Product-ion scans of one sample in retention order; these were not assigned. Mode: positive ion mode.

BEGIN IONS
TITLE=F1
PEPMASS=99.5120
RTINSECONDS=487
78.9991 24
88.0035 52
93.0010 7
93.9100 4
97.0091 100
97.0801 7
98.0093 21
END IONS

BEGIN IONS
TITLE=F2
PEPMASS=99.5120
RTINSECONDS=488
78.9999 8
88.0035 67
89.0030 5
97.0098 100
98.0051 29
END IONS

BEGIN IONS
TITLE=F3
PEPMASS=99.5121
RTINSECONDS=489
78.0007 5
78.9605 3
78.9980 10
83.9953 4
88.0048 64
89.0021 11
93.0554 6
97.0091 100
98.0068 18
END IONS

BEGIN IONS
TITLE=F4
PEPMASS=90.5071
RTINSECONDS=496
88.0021 100
88.5076 48
88.9986 57
END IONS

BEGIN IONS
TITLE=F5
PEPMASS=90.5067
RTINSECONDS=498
78.9934 10
88.0044 100
END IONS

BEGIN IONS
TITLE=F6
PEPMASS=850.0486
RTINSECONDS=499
233.0798 5
411.9557 7
523.9468 6
533.3856 8
655.9661 5
656.0020 9
675.9893 13
807.9926 100
808.9969 19
850.0524 7
END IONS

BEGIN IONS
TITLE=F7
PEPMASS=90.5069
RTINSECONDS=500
88.0026 100
END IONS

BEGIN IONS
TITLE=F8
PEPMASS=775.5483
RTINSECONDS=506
81.0305 50
99.0802 59
117.0916 84
157.1034 55
157.1198 36
175.1334 40
186.1244 100
389.2531 53
505.3350 35
621.4151 37
END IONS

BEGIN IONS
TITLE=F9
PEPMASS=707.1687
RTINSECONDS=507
225.0446 16
226.0488 9
227.0428 8
267.0013 8
287.0084 12
355.0767 8
357.0707 14
361.0333 8
365.1300 19
707.1677 100
END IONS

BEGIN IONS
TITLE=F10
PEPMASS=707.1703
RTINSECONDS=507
225.0640 9
227.0396 7
297.0791 7
301.0615 7
356.0706 5
365.1355 23
373.1060 13
374.0881 10
466.6591 5
707.1685 100
END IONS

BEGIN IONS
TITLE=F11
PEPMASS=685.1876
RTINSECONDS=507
223.0606 55
225.0401 79
266.9992 55
285.0121 41
299.0643 100
359.0304 39
371.1038 98
372.1088 39
429.0872 91
445.1237 54
END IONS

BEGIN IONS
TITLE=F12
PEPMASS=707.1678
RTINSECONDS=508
149.0453 12
224.0649 13
297.0833 10
355.0662 12
356.0650 11
365.1366 36
366.1446 10
372.1027 16
373.1075 10
707.1716 100
END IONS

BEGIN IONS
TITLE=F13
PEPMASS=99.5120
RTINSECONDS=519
78.9988 13
79.9957 7
88.0044 55
88.9862 10
89.0000 17
92.9503 10
93.0000 11
94.0006 10
97.0103 100
98.0087 12
END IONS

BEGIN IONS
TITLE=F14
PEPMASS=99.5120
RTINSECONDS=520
78.9973 18
79.9929 6
82.0502 4
83.9967 5
84.9880 6
88.0044 47
89.0027 18
97.0089 100
98.0079 12
END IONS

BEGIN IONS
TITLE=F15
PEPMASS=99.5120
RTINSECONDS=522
78.9986 15
83.9915 5
87.9780 4
88.0037 50
89.0008 22
96.9332 4
97.0093 100
98.0044 11
END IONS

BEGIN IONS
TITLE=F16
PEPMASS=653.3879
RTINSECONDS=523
121.0584 7
138.1348 5
139.0350 7
191.8970 6
284.8095 6
337.1040 74
338.1102 9
386.0317 5
411.3741 8
653.3875 100
END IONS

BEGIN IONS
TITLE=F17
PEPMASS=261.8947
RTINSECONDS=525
105.0689 44
121.1104 56
134.9845 52
154.0233 58
156.1086 44
233.9000 89
238.8739 45
251.9113 45
256.8904 100
260.2033 71
END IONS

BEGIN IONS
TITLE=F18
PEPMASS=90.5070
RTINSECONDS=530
78.9981 90
80.0567 100
88.0059 69
88.2615 25
END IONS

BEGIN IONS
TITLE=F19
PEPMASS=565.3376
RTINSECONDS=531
81.0304 16
279.2452 10
282.2871 7
309.3244 9
310.3162 14
327.3380 12
389.2583 9
505.3324 8
525.8569 8
565.3331 100
END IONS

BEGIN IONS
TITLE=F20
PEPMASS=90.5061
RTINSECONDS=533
78.9970 59
88.0036 100
88.9970 7
END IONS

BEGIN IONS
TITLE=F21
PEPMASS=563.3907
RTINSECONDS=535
117.0911 99
121.1041 40
175.1283 51
215.1414 54
244.1638 48
273.1909 42
310.3113 97
371.2404 43
389.2517 100
447.2852 51
END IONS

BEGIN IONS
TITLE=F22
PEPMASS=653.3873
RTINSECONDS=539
193.0862 7
217.1536 5
282.2751 6
315.1507 8
337.1061 93
338.1039 8
401.2316 16
507.2337 5
582.2919 5
653.3884 100
END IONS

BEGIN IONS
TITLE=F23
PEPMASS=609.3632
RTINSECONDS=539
83.0859 5
98.0663 5
99.0472 5
109.1020 5
234.1851 5
275.1960 5
321.1457 5
606.3906 7
607.4774 7
609.3621 100
END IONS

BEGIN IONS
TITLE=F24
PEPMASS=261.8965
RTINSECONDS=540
115.9635 47
136.9864 27
154.9820 31
202.1225 36
228.8972 73
230.8885 28
233.9026 100
243.8914 29
251.9145 31
253.9019 32
END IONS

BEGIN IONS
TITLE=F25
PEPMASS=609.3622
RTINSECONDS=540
108.0853 4
126.0275 6
239.2367 4
260.2375 4
271.1227 4
537.2758 4
561.5013 5
607.5076 4
607.6208 4
609.3622 100
END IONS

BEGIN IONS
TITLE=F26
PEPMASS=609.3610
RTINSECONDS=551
99.0803 7
107.0883 6
163.9056 4
181.0897 4
183.0984 4
223.0594 5
225.0563 4
267.1617 4
423.3551 5
609.3625 100
END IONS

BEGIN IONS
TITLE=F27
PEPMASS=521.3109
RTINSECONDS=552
80.0212 7
123.0378 8
223.0590 9
225.0434 7
299.0638 8
328.9637 7
345.0807 8
388.6784 7
519.4163 8
521.3103 100
END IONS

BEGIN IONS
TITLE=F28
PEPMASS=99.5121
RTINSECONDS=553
78.9833 5
79.0010 7
82.0348 4
84.9479 4
88.0043 46
93.0007 5
94.9407 4
97.0087 100
98.0053 33
END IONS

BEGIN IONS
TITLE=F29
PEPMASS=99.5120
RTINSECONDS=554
83.9960 16
88.0043 100
93.0012 12
96.9060 11
97.0104 67
98.0084 40
END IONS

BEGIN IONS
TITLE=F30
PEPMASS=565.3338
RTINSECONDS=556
81.0612 6
281.2954 6
282.2767 22
283.2783 6
299.3065 7
310.2765 7
310.3115 10
311.3162 5
319.1362 5
565.3337 100
END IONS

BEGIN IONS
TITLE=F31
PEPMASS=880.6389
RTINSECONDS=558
87.0436 41
99.0795 53
101.0960 35
108.0854 51
115.0751 44
117.0910 100
137.1087 60
166.1277 32
175.1340 84
233.1759 47
END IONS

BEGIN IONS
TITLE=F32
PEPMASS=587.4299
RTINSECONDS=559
87.0427 32
97.0653 12
99.0802 34
108.0865 50
115.0750 29
117.0913 100
137.1060 24
157.1221 14
175.1334 41
233.1776 19
END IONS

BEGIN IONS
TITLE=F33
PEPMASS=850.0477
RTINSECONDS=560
101.0976 14
175.9872 14
186.1252 14
227.9278 27
245.9339 23
319.9235 15
655.9767 18
675.9939 24
808.0003 100
809.0083 29
END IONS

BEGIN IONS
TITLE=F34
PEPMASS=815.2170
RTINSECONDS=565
149.0447 18
167.0561 13
225.0459 19
239.0968 19
264.2680 100
265.2755 18
299.0639 14
355.0746 44
794.6904 26
795.6906 20
END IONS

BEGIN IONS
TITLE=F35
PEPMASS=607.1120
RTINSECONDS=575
87.0439 36
99.0800 35
108.0856 50
115.0757 15
117.0908 100
133.0875 11
137.1066 25
157.1203 12
175.1322 31
233.1778 19
END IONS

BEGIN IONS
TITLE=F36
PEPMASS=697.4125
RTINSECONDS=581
81.0333 4
202.9988 4
217.1007 5
222.8596 4
235.1683 3
241.1054 3
259.8085 4
375.2993 4
519.2714 4
697.4174 100
END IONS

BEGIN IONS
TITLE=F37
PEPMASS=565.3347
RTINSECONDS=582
83.0849 7
101.0605 6
107.0830 5
265.2547 10
267.2734 8
282.2822 10
303.2897 5
310.3100 11
313.2881 7
565.3372 100
END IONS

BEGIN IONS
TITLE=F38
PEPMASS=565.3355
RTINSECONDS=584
95.0845 7
109.0990 7
111.1223 5
265.2539 18
282.2787 10
310.3147 12
327.3441 8
493.2421 6
531.5201 11
565.3350 100
END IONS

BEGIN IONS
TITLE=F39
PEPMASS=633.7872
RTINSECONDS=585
87.0444 80
99.0798 35
108.0868 66
117.0912 100
137.1065 58
166.1292 47
175.1332 34
195.1504 37
447.2949 31
505.3450 28
END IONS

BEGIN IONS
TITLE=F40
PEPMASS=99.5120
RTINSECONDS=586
78.9976 10
85.1079 3
88.0032 70
96.9376 8
97.0097 100
98.0068 58
END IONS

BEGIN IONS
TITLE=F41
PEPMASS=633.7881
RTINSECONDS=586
87.0428 53
99.0805 39
108.0863 92
115.0754 36
117.0907 100
137.1056 52
166.1276 46
175.1327 49
447.2899 38
621.4127 35
END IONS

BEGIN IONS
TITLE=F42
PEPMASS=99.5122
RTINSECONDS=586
88.0044 33
89.0021 25
97.0091 100
98.0022 17
END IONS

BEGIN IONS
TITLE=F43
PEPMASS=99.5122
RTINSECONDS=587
78.9978 14
79.9963 6
88.0035 43
89.0024 9
97.0094 100
98.0070 27
END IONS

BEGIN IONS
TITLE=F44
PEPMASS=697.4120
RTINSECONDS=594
87.9799 4
166.0238 4
209.0769 5
211.0961 4
337.1038 7
370.3662 5
387.2716 4
397.1634 6
695.1608 5
697.4166 100
END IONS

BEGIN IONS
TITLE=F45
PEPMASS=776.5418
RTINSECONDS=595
99.0804 71
117.0900 79
215.1452 47
247.8346 46
438.2844 88
467.3048 53
496.3305 49
525.8479 63
554.3662 100
693.9886 83
END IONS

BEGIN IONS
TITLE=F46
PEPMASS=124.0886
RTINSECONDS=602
83.0608 5
106.9593 1
107.0614 1
108.0629 1
124.0885 100
END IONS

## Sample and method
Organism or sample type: Homo sapiens
Instrument: maXis
Material: stool
Extract: ethanol extraction
Clinical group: rotavirus vaccine non-responder
Recent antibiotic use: <6 months
Dataset: CMI - UVA Fecal Metabolomics 10.11.2018
MassIVE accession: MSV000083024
